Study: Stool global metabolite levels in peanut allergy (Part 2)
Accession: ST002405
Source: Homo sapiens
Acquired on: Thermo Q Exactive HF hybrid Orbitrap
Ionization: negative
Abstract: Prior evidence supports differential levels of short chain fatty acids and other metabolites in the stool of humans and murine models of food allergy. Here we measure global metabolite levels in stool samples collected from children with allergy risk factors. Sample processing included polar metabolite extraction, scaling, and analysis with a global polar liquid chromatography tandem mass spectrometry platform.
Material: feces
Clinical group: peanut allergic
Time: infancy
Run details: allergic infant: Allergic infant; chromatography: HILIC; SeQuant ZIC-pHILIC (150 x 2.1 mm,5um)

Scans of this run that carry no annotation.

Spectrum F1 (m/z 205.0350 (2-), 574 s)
Weak, ≤ 15 %:
74.0238 81.0336 113.0235 143.0344
Medium, 15–50 %:
72.9921 99.0078 161.0568
Strong, > 50 %:
125.0236 131.0453 205.0354

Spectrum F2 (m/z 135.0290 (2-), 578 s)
Weak, ≤ 15 %:
59.0128 71.0127 72.9921 89.0235 117.0185
Strong, > 50 %:
75.0078 135.0291

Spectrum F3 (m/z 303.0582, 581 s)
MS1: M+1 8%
Weak, ≤ 15 %:
69.0082 124.0144 135.0290
Strong, > 50 %:
167.0206

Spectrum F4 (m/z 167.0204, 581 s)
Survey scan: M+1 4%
Weak, ≤ 15 %:
69.0084 96.0193 97.0034 142.0251
Medium, 15–50 %:
124.0144
Strong, > 50 %:
167.0207

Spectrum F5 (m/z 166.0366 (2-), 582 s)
Weak, ≤ 15 %:
66.0087 79.9564 96.0189 97.0034 106.0037 121.0146 123.0304 124.0144
Medium, 15–50 %:
149.0099
Strong, > 50 %:
166.0369

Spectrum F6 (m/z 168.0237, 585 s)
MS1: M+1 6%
Weak, ≤ 15 %:
69.0084 70.0119 96.0194 97.0159 97.0225 98.0064 124.0146 143.0279
Medium, 15–50 %:
125.0186
Strong, > 50 %:
168.0242

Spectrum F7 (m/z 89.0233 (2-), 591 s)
Weak, ≤ 15 %:
59.0128 71.0128 76.4882 79.9560 80.0183 83.6313 87.0078
Strong, > 50 %:
89.0235

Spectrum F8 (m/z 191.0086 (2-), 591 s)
Weak, ≤ 15 %:
59.0128 71.0127 81.0335 109.0286 111.0443 173.0454
Medium, 15–50 %:
87.0078 93.0336 127.0393
Strong, > 50 %:
85.0285

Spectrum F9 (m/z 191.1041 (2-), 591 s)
Weak, ≤ 15 %:
59.0128 71.0129 81.0337 109.0286 111.0445 173.0458
Medium, 15–50 %:
87.0078 93.0336 127.0390
Strong, > 50 %:
85.0285

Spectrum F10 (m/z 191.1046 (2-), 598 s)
Weak, ≤ 15 %:
59.0128 71.0129 73.0283 81.0336 109.0287 127.0391 173.0448
Medium, 15–50 %:
87.0077 93.0336
Strong, > 50 %:
85.0285

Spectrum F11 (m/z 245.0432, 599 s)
Weak, ≤ 15 %:
82.9601 96.9688 171.0061
Medium, 15–50 %:
152.9954
Strong, > 50 %:
78.9581 245.0434

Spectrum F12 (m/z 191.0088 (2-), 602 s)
Weak, ≤ 15 %:
71.0128 81.0336 109.0287 111.0442 127.0392 173.0455
Medium, 15–50 %:
59.0127 87.0077 93.0336
Strong, > 50 %:
85.0285
